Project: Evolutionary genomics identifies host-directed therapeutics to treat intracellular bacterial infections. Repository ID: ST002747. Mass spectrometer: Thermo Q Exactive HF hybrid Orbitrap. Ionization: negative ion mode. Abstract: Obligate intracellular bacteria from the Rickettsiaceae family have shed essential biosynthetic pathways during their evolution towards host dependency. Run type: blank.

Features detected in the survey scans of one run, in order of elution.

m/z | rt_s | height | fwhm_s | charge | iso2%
233.016 | 517 | 6.7e4 | 5 | - | -
400.112 | 517 | 5.2e4 | 2 | - | -
150.061 | 517 | 7.3e5 | 3 | - | -
218.081 | 517 | 6.3e5 | 6 | 1 | -
401.118 | 517 | 2.4e5 | 5 | - | -
90.989 | 517 | 1.9e5 | 2 | - | -
391.090 | 517 | 7.6e4 | 4 | - | -
421.153 | 517 | 7.6e4 | 5 | - | -
381.134 | 517 | 6.9e4 | 2 | - | -
273.995 | 517 | 6.9e4 | 2 | - | -
399.966 | 517 | 6.7e4 | 3 | - | -
403.120 | 517 | 6.3e4 | 5 | - | -
573.049 | 517 | 5.8e4 | 3 | - | -
286.068 | 517 | 5.5e4 | 3 | - | -
208.052 | 518 | 2.4e5 | 7 | - | -
235.071 | 518 | 1.6e5 | 4 | - | -
391.163 | 518 | 1.3e5 | 5 | - | -
368.029 | 518 | 1.3e5 | 7 | - | -
186.070 | 518 | 3.3e5 | 7 | - | -
91.019 | 518 | 2.8e5 | 6 | - | -
154.955 | 518 | 7.2e4 | 3 | - | -
463.174 | 518 | 6.0e4 | 2 | - | -
280.137 | 519 | 7.0e5 | 3 | 1 | -
153.000 | 519 | 4.4e5 | 3 | - | -
258.155 | 519 | 1.7e5 | 3 | - | -
390.011 | 519 | 1.1e5 | 5 | - | -
126.905 | 519 | 6.6e5 | 23 | - | -
106.048 | 519 | 5.2e5 | 3 | - | -
177.034 | 519 | 4.6e5 | 3 | 1 | -
75.031 | 519 | 1.7e5 | 3 | - | -
293.988 | 519 | 1.4e5 | 3 | - | -
223.101 | 519 | 1.4e5 | 3 | - | -
358.080 | 519 | 1.4e5 | 3 | - | -
248.982 | 519 | 1.1e5 | 2 | - | -
195.051 | 519 | 9.5e4 | 6 | - | -
348.124 | 519 | 9.1e4 | 3 | - | -
133.067 | 519 | 9.1e4 | 2 | - | -
215.115 | 519 | 8.0e4 | 2 | - | -
279.130 | 519 | 7.3e4 | 3 | - | -
410.051 | 519 | 7.1e4 | 3 | - | -
129.936 | 519 | 7.0e4 | 13 | - | -
244.963 | 519 | 6.9e4 | 3 | - | -
420.136 | 519 | 6.8e4 | 3 | - | -
162.989 | 519 | 6.5e4 | 3 | - | -
203.937 | 519 | 6.5e4 | 15 | - | -
157.931 | 519 | 6.1e4 | 14 | - | -
73.015 | 519 | 6.0e4 | 3 | - | -
328.011 | 519 | 5.9e4 | 3 | - | -
231.945 | 519 | 5.9e4 | 5 | - | -
147.030 | 519 | 5.3e4 | 11 | - | -
377.096 | 519 | 5.3e4 | 2 | - | -
245.988 | 519 | 5.3e4 | 2 | - | -
143.046 | 519 | 5.2e4 | 5 | - | -
292.923 | 519 | 5.0e4 | 6 | - | -
227.013 | 520 | 5.4e5 | 4 | - | -
205.031 | 520 | 5.3e5 | 3 | - | -
78.959 | 520 | 3.1e5 | 18 | - | -
194.906 | 520 | 2.2e5 | 6 | - | -
315.040 | 520 | 2.0e5 | 3 | - | -
206.979 | 520 | 2.0e5 | 4 | - | -
234.079 | 520 | 1.2e5 | 3 | - | -
236.091 | 520 | 8.7e4 | 2 | - | -
203.042 | 520 | 6.5e4 | 3 | - | -
390.871 | 520 | 5.8e4 | 12 | - | -
317.041 | 520 | 5.7e4 | 2 | - | -
269.035 | 520 | 5.7e4 | 2 | - | -
113.989 | 520 | 5.5e4 | 7 | - | -
167.010 | 520 | 5.0e4 | 3 | - | -
202.012 | 520 | 4.9e4 | 3 | - | -
175.041 | 520 | 5.8e5 | 4 | 1 | 6
192.032 | 520 | 1.8e5 | 4 | - | -
165.013 | 520 | 1.7e5 | 4 | - | -
305.085 | 520 | 1.2e5 | 2 | - | -
189.976 | 520 | 1.0e5 | 3 | - | -
295.000 | 520 | 8.8e4 | 4 | - | -
231.869 | 520 | 8.5e4 | 4 | - | -
367.012 | 520 | 7.7e4 | 2 | - | -
305.012 | 520 | 5.0e4 | 3 | - | -
221.903 | 521 | 7.8e4 | 6 | - | -
159.965 | 521 | 7.2e4 | 6 | - | -
216.854 | 521 | 7.1e4 | 7 | - | -
243.029 | 521 | 6.6e4 | 4 | - | -
231.998 | 521 | 8.1e4 | 11 | - | -
196.950 | 521 | 5.5e4 | 4 | - | -
154.928 | 521 | 1.4e5 | 6 | - | -
252.984 | 521 | 6.2e4 | 4 | - | -
134.895 | 522 | 8.8e4 | 6 | - | -
216.928 | 522 | 2.9e5 | 7 | - | -
248.922 | 522 | 2.4e5 | 6 | - | -
299.919 | 522 | 1.2e5 | 6 | - | -
215.877 | 522 | 5.6e4 | 3 | - | -
273.891 | 522 | 5.2e4 | 4 | - | -
164.957 | 523 | 3.9e5 | 3 | - | -
146.966 | 523 | 3.0e5 | 4 | - | -
134.865 | 523 | 1.8e5 | 7 | - | -
213.880 | 523 | 1.6e5 | 3 | - | -
314.905 | 523 | 1.2e5 | 8 | - | -
237.898 | 523 | 1.1e5 | 6 | - | -
136.863 | 523 | 8.9e4 | 5 | - | -
258.916 | 523 | 7.1e4 | 3 | - | -
336.888 | 523 | 6.9e4 | 7 | - | -
264.882 | 523 | 6.2e4 | 2 | - | -
162.839 | 523 | 5.6e4 | 3 | - | -
192.929 | 523 | 5.6e4 | 4 | - | -
160.842 | 523 | 5.6e4 | 2 | - | -
102.957 | 523 | 5.4e4 | 2 | - | -
119.947 | 523 | 5.2e4 | 3 | - | -
132.868 | 523 | 2.5e5 | 6 | - | -
181.947 | 523 | 1.4e5 | 6 | - | -
131.046 | 523 | 1.2e5 | 2 | - | -
232.944 | 523 | 7.7e4 | 3 | - | -
177.903 | 523 | 6.0e4 | 4 | - | -
91.006 | 523 | 1.5e5 | 6 | - | -
196.976 | 524 | 3.8e5 | 3 | - | -
131.054 | 524 | 5.2e5 | 2 | - | -
207.023 | 524 | 1.1e5 | 1 | - | -
239.034 | 524 | 9.7e4 | 1 | - | -
238.961 | 524 | 7.8e4 | 2 | - | -
279.913 | 524 | 5.7e4 | 1 | - | -
249.054 | 524 | 1.3e5 | 5 | - | -
320.062 | 524 | 1.2e5 | 5 | - | -
248.045 | 525 | 1.4e5 | 5 | - | -
301.150 | 525 | 1.1e5 | 3 | - | -
249.991 | 525 | 8.0e4 | 5 | - | -
271.036 | 525 | 6.5e4 | 3 | - | -
107.087 | 526 | 2.3e5 | 3 | - | -
129.042 | 526 | 2.2e5 | 3 | - | -
104.069 | 526 | 1.6e5 | 3 | - | -
352.049 | 526 | 1.6e5 | 4 | - | -
133.067 | 526 | 1.5e5 | 4 | - | -
337.093 | 526 | 1.2e5 | 5 | - | -
149.579 | 526 | 1.1e5 | 4 | - | -
148.553 | 526 | 1.0e5 | 3 | - | -
218.979 | 526 | 6.4e4 | 2 | - | -
351.060 | 526 | 6.2e4 | 2 | - | -
344.104 | 526 | 5.2e4 | 3 | - | -
146.046 | 526 | 7.0e5 | 3 | - | -
184.986 | 526 | 6.2e5 | 5 | - | -
186.989 | 526 | 4.1e5 | 4 | - | -
205.000 | 526 | 2.9e5 | 4 | - | -
323.132 | 526 | 2.6e5 | 4 | 1 | -
132.057 | 526 | 1.4e5 | 3 | - | -
493.173 | 526 | 1.4e5 | 4 | - | -
426.022 | 526 | 1.4e5 | 35 | - | -
525.110 | 526 | 1.4e5 | 4 | - | -
375.038 | 526 | 1.3e5 | 5 | - | -
287.998 | 526 | 9.3e4 | 4 | - | -
355.069 | 526 | 8.7e4 | 3 | - | -
298.130 | 526 | 8.4e4 | 4 | - | -
147.052 | 526 | 8.0e4 | 3 | - | -
398.938 | 526 | 7.7e4 | 5 | - | -
503.128 | 526 | 6.9e4 | 3 | - | -
243.987 | 526 | 4.9e4 | 5 | - | -
320.112 | 527 | 2.9e5 | 4 | - | -
419.096 | 527 | 1.9e5 | 5 | - | -
451.033 | 527 | 1.8e5 | 4 | 1 | 31
168.991 | 527 | 1.1e5 | 5 | - | -
473.015 | 527 | 9.6e4 | 5 | - | -
120.994 | 527 | 8.2e4 | 14 | - | -
251.002 | 527 | 6.7e4 | 4 | - | -
111.009 | 527 | 6.4e4 | 5 | - | -
235.003 | 527 | 6.0e4 | 6 | - | -
92.996 | 527 | 5.2e4 | 27 | - | -
343.101 | 527 | 3.2e5 | 5 | - | -
90.987 | 527 | 2.1e5 | 4 | - | -
246.035 | 527 | 9.8e4 | 5 | - | -
357.052 | 527 | 7.4e4 | 5 | - | -
231.864 | 527 | 5.8e4 | 4 | - | -
441.078 | 527 | 2.2e5 | 5 | - | -
212.060 | 527 | 9.4e4 | 6 | - | -
450.026 | 527 | 6.8e4 | 4 | - | -
220.988 | 527 | 4.9e4 | 11 | - | -
217.052 | 528 | 4.7e5 | 5 | 1 | -
367.000 | 528 | 2.5e5 | 6 | - | -
171.047 | 528 | 1.7e5 | 7 | - | -
388.983 | 528 | 1.2e5 | 4 | - | -
288.983 | 528 | 6.5e4 | 3 | - | -
271.036 | 528 | 6.5e4 | 2 | - | -
99.926 | 528 | 2.4e5 | 37 | - | -
234.042 | 528 | 1.9e5 | 4 | - | -
300.961 | 528 | 1.6e5 | 7 | - | -
207.023 | 528 | 1.1e5 | 4 | - | -
231.995 | 528 | 8.7e4 | 7 | - | -
324.161 | 528 | 6.7e4 | 2 | - | -
299.919 | 529 | 1.1e5 | 29 | - | -
272.065 | 529 | 1.0e5 | 3 | - | -
238.961 | 529 | 9.9e4 | 4 | - | -
174.088 | 529 | 4.2e5 | 3 | 1 | -
131.082 | 529 | 1.5e5 | 3 | - | -
291.006 | 529 | 1.2e5 | 12 | - | -
239.034 | 529 | 1.1e5 | 4 | - | -
181.132 | 529 | 9.0e4 | 2 | - | -
316.977 | 529 | 6.5e4 | 4 | - | -
216.854 | 529 | 5.9e4 | 21 | - | -
91.019 | 530 | 2.2e5 | 2 | - | -
78.959 | 530 | 1.6e5 | 6 | - | -
194.906 | 533 | 2.0e5 | 16 | - | -
117.929 | 533 | 2.0e5 | 22 | - | -
140.986 | 533 | 1.6e5 | 14 | - | -
177.903 | 533 | 5.7e4 | 30 | - | -
132.868 | 533 | 3.1e5 | 40 | - | -
160.842 | 533 | 8.7e4 | 12 | - | -
215.877 | 533 | 6.6e4 | 32 | - | -
78.959 | 533 | 1.9e5 | 5 | - | -
213.880 | 533 | 1.7e5 | 32 | - | -
246.987 | 533 | 8.0e4 | 3 | - | -
129.976 | 534 | 7.7e4 | 12 | - | -
187.861 | 534 | 5.4e4 | 11 | - | -
316.853 | 535 | 6.5e4 | 13 | - | -
118.927 | 535 | 5.6e4 | 46 | - | -
154.928 | 536 | 1.5e5 | 12 | - | -
102.957 | 536 | 8.4e4 | 12 | - | -
240.911 | 536 | 5.8e4 | 30 | - | -
119.947 | 536 | 7.1e4 | 12 | - | -
181.947 | 537 | 1.6e5 | 15 | - | -
136.863 | 537 | 8.8e4 | 40 | - | -
146.966 | 537 | 3.4e5 | 13 | - | -
221.903 | 537 | 7.5e4 | 26 | - | -
156.925 | 537 | 5.9e4 | 10 | - | -
78.959 | 537 | 2.1e5 | 6 | - | -
284.916 | 537 | 8.1e4 | 11 | - | -
118.924 | 537 | 8.1e4 | 33 | - | -
90.988 | 538 | 2.2e5 | 7 | - | -
134.865 | 538 | 2.0e5 | 40 | - | -
162.839 | 538 | 6.9e4 | 11 | - | -
180.900 | 538 | 6.2e4 | 13 | - | -
90.987 | 538 | 1.3e5 | 3 | - | -
264.882 | 538 | 9.3e4 | 13 | - | -
186.865 | 538 | 5.4e4 | 12 | - | -
332.869 | 539 | 5.5e4 | 12 | - | -
167.997 | 539 | 4.2e5 | 3 | 1 | 5
258.916 | 540 | 1.0e5 | 32 | - | -
336.888 | 540 | 9.0e4 | 13 | - | -
142.975 | 540 | 5.1e4 | 12 | - | -
444.033 | 541 | 1.4e5 | 6 | 1 | -
414.043 | 541 | 6.4e4 | 7 | - | -
346.056 | 541 | 6.8e5 | 8 | 1 | 2
237.019 | 542 | 5.3e4 | 3 | - | -
153.000 | 543 | 4.7e5 | 3 | - | -
448.018 | 543 | 8.4e4 | 4 | 1 | -
391.054 | 543 | 5.0e4 | 3 | - | -
426.036 | 543 | 3.4e5 | 3 | 1 | -
406.002 | 543 | 2.6e5 | 2 | 1 | -
613.161 | 543 | 2.6e5 | 2 | 1 | -
359.996 | 543 | 2.1e5 | 3 | 1 | 38
396.046 | 543 | 1.0e5 | 3 | 1 | -
502.031 | 543 | 8.6e4 | 3 | - | -
76.520 | 543 | 8.4e4 | 3 | - | -
653.140 | 543 | 7.7e4 | 3 | 1 | -
272.089 | 543 | 6.9e4 | 2 | - | -
76.521 | 543 | 6.6e4 | 3 | - | -
667.080 | 543 | 4.9e4 | 2 | - | -
635.143 | 544 | 1.4e5 | 2 | 1 | -
447.005 | 544 | 8.9e4 | 2 | - | -
427.983 | 544 | 8.6e4 | 3 | - | -
457.973 | 544 | 6.6e4 | 4 | 1 | 38
369.072 | 544 | 6.1e4 | 2 | - | -
248.922 | 544 | 2.4e5 | 30 | - | -
524.013 | 544 | 7.8e4 | 4 | 1 | -
126.905 | 544 | 5.7e5 | 4 | - | -
78.959 | 546 | 2.2e5 | 5 | - | -
126.905 | 546 | 5.4e5 | 1 | - | -
140.986 | 546 | 1.4e5 | 9 | - | -
128.959 | 546 | 7.1e4 | 5 | - | -
115.921 | 547 | 6.9e5 | 3 | - | -
323.029 | 547 | 1.9e5 | 6 | - | -
126.905 | 547 | 5.7e5 | 5 | - | -
78.959 | 547 | 2.1e5 | 3 | - | -
119.947 | 549 | 6.4e4 | 16 | - | -
225.019 | 549 | 1.3e5 | 3 | - | -
126.905 | 551 | 5.5e5 | 8 | - | -
146.966 | 551 | 3.2e5 | 16 | - | -
78.959 | 551 | 2.2e5 | 4 | - | -
181.947 | 551 | 1.6e5 | 23 | - | -
140.986 | 551 | 1.4e5 | 7 | - | -
160.842 | 551 | 6.3e4 | 14 | - | -
156.925 | 551 | 5.6e4 | 20 | - | -
132.030 | 553 | 6.1e5 | 4 | 1 | -
78.959 | 554 | 2.1e5 | 1 | - | -
152.002 | 554 | 2.0e5 | 2 | - | -
88.040 | 554 | 8.1e4 | 5 | - | -
166.975 | 554 | 6.1e4 | 4 | - | -
209.024 | 555 | 1.4e5 | 2 | - | -
117.929 | 555 | 1.6e5 | 37 | - | -
78.959 | 556 | 2.3e5 | 2 | - | -
232.944 | 556 | 1.1e5 | 23 | - | -
90.988 | 557 | 2.2e5 | 3 | - | -
78.959 | 558 | 2.4e5 | 2 | - | -
260.916 | 559 | 5.2e4 | 16 | - | -
242.900 | 560 | 5.8e4 | 24 | - | -
78.959 | 561 | 2.8e5 | 2 | - | -
229.012 | 561 | 1.8e5 | 7 | - | -
326.989 | 561 | 7.8e4 | 8 | - | -
126.905 | 563 | 5.3e5 | 3 | - | -
78.959 | 563 | 3.3e5 | 2 | - | -
91.019 | 563 | 1.9e5 | 3 | - | -
96.986 | 563 | 7.2e4 | 2 | - | -
318.854 | 564 | 5.4e4 | 7 | - | -
164.957 | 564 | 5.7e5 | 25 | - | -
115.921 | 564 | 5.3e5 | 4 | - | -
154.062 | 564 | 1.6e5 | 8 | - | -
284.916 | 564 | 9.7e4 | 22 | - | -
434.864 | 564 | 9.6e4 | 7 | - | -
266.882 | 564 | 8.2e4 | 10 | - | -
179.892 | 564 | 4.9e4 | 13 | - | -
126.905 | 564 | 5.7e5 | 2 | - | -
336.887 | 564 | 1.5e5 | 10 | - | -
316.853 | 564 | 8.3e4 | 23 | - | -
346.843 | 564 | 7.4e4 | 7 | - | -
90.988 | 565 | 2.2e5 | 4 | - | -
294.871 | 565 | 1.3e5 | 11 | - | -
446.820 | 565 | 6.3e4 | 5 | - | -
216.928 | 565 | 5.7e5 | 14 | - | -
176.936 | 565 | 5.3e5 | 8 | - | -
292.923 | 565 | 4.2e5 | 6 | - | -
78.959 | 565 | 4.2e5 | 2 | - | -
412.882 | 565 | 2.0e5 | 6 | - | -
444.820 | 565 | 7.5e4 | 6 | - | -
510.860 | 565 | 5.7e4 | 5 | - | -
314.905 | 565 | 3.9e5 | 9 | - | -
282.962 | 565 | 6.8e4 | 6 | - | -
298.867 | 566 | 5.1e4 | 8 | - | -
197.895 | 566 | 5.4e4 | 9 | - | -
348.843 | 566 | 8.5e4 | 6 | - | -
532.841 | 566 | 5.0e4 | 6 | - | -
196.895 | 567 | 5.8e5 | 23 | - | -
237.898 | 567 | 1.2e5 | 25 | - | -
198.918 | 567 | 8.0e4 | 14 | - | -
200.890 | 567 | 7.3e4 | 6 | - | -
174.947 | 567 | 7.1e4 | 7 | - | -
390.901 | 567 | 5.6e4 | 5 | - | -
78.959 | 567 | 4.3e5 | 2 | - | -
296.872 | 567 | 1.4e5 | 7 | - | -
142.975 | 567 | 1.0e5 | 25 | - | -
210.962 | 567 | 6.6e4 | 7 | - | -
154.975 | 567 | 9.5e4 | 4 | - | -
159.965 | 568 | 2.3e5 | 8 | - | -
132.946 | 568 | 1.3e5 | 11 | - | -
474.079 | 568 | 1.2e5 | 5 | - | -
126.905 | 568 | 6.0e5 | 4 | - | -
300.107 | 568 | 2.4e5 | 4 | - | -
398.084 | 568 | 1.4e5 | 6 | - | -
243.144 | 568 | 8.0e4 | 3 | - | -
380.050 | 568 | 4.9e4 | 4 | - | -
248.136 | 569 | 4.1e5 | 4 | 1 | -
459.281 | 569 | 3.8e5 | 3 | 1 | -
361.304 | 569 | 3.5e5 | 3 | 1 | -
407.309 | 569 | 3.1e5 | 2 | 1 | -
557.258 | 569 | 2.1e5 | 3 | 1 | -
640.437 | 569 | 1.9e5 | 2 | 1 | -
226.154 | 569 | 1.8e5 | 3 | 1 | -
588.465 | 569 | 1.6e5 | 2 | 1 | -
177.034 | 569 | 1.5e5 | 5 | - | -
195.051 | 569 | 1.3e5 | 5 | - | -
328.079 | 569 | 1.1e5 | 4 | - | -
383.286 | 569 | 1.1e5 | 2 | - | -
137.120 | 569 | 9.6e4 | 3 | - | -
360.298 | 569 | 9.5e4 | 2 | - | -
326.079 | 569 | 9.1e4 | 4 | - | -
458.275 | 569 | 8.8e4 | 3 | - | -
587.459 | 569 | 8.5e4 | 2 | - | -
216.125 | 569 | 8.5e4 | 3 | - | -
579.240 | 569 | 7.9e4 | 3 | - | -
406.303 | 569 | 7.3e4 | 2 | - | -
639.431 | 569 | 7.0e4 | 2 | - | -
481.262 | 569 | 6.5e4 | 2 | - | -
247.129 | 569 | 6.1e4 | 4 | - | -
282.073 | 569 | 5.5e4 | 4 | - | -
542.460 | 569 | 5.4e4 | 2 | - | -
463.230 | 569 | 5.2e4 | 2 | - | -
330.074 | 569 | 4.9e4 | 3 | - | -
173.104 | 569 | 1.7e5 | 3 | - | -
277.119 | 569 | 1.3e5 | 3 | - | -
181.145 | 569 | 1.2e5 | 3 | - | -
178.136 | 569 | 7.5e4 | 3 | - | -
163.122 | 569 | 7.1e4 | 3 | - | -
397.281 | 569 | 6.5e4 | 3 | - | -
655.235 | 569 | 5.0e4 | 4 | - | -
376.102 | 570 | 2.6e5 | 4 | - | -
126.905 | 570 | 5.9e5 | 3 | - | -
378.050 | 570 | 6.7e4 | 5 | - | -
334.045 | 570 | 5.4e4 | 4 | - | -
68.996 | 571 | 8.3e4 | 56 | - | -
496.061 | 571 | 8.0e4 | 5 | - | -
170.991 | 571 | 6.9e4 | 14 | - | -
210.962 | 571 | 4.9e4 | 5 | - | -
78.959 | 572 | 3.7e5 | 3 | - | -
174.947 | 572 | 5.9e4 | 7 | - | -
140.986 | 572 | 9.6e4 | 29 | - | -
138.985 | 572 | 8.9e4 | 13 | - | -
237.898 | 572 | 8.5e4 | 15 | - | -
294.871 | 572 | 8.5e4 | 15 | - | -
196.895 | 572 | 4.2e5 | 15 | - | -
292.923 | 572 | 2.2e5 | 12 | - | -
90.988 | 572 | 1.9e5 | 1 | - | -
314.905 | 573 | 2.6e5 | 12 | - | -
412.882 | 574 | 1.1e5 | 11 | - | -
299.079 | 574 | 1.0e5 | 3 | - | -
301.079 | 574 | 9.1e4 | 3 | - | -
405.022 | 574 | 6.4e4 | 3 | - | -
